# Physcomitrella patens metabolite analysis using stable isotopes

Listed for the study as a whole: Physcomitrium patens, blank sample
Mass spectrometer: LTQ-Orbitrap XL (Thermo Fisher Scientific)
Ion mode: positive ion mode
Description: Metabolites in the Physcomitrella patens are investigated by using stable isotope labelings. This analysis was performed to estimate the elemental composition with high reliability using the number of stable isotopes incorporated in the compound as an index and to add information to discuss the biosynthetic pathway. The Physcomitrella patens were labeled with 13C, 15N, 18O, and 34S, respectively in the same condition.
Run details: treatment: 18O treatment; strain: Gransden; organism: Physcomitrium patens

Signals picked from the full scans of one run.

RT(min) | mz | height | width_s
18.16 | 517.133 | 2.4e4 | 12
18.16 | 585.054 | 2.1e4 | 17
18.16 | 452.129 | 2.1e4 | 10
18.16 | 395.098 | 2.0e4 | 12
18.20 | 294.101 | 1.2e5 | 10
18.20 | 362.145 | 2.8e4 | 10
18.25 | 384.187 | 6.6e4 | 10
18.25 | 398.166 | 4.6e4 | 27
18.25 | 404.119 | 4.3e4 | 13
18.25 | 367.160 | 4.1e4 | 13
18.25 | 386.191 | 4.0e4 | 10
18.25 | 387.092 | 3.2e4 | 10
18.25 | 349.149 | 3.0e4 | 10
18.25 | 369.164 | 3.0e4 | 13
18.25 | 351.154 | 2.4e4 | 10
18.25 | 412.218 | 2.1e4 | 13
18.29 | 294.861 | 2.3e4 | 13
18.29 | 441.788 | 2.0e4 | 13
18.33 | 360.129 | 1.6e5 | 10
18.33 | 163.039 | 1.0e5 | 10
18.33 | 301.080 | 7.4e4 | 10
18.33 | 299.076 | 7.3e4 | 10
18.33 | 165.043 | 6.5e4 | 10
18.33 | 362.133 | 5.5e4 | 10
18.33 | 303.085 | 5.4e4 | 10
18.33 | 167.047 | 4.4e4 | 10
18.33 | 305.089 | 2.9e4 | 10
18.33 | 364.137 | 2.8e4 | 10
18.37 | 452.213 | 1.6e5 | 10
18.37 | 344.228 | 1.4e5 | 10
18.37 | 372.259 | 3.7e4 | 10
18.37 | 327.201 | 3.2e4 | 10
18.37 | 565.197 | 2.5e4 | 10
18.37 | 567.201 | 2.4e4 | 10
18.37 | 290.160 | 2.2e4 | 15
18.41 | 740.285 | 2.6e4 | 9
18.45 | 458.248 | 9.9e4 | 11
18.45 | 456.244 | 7.8e4 | 11
18.45 | 227.086 | 3.5e4 | 9
18.45 | 395.180 | 3.4e4 | 11
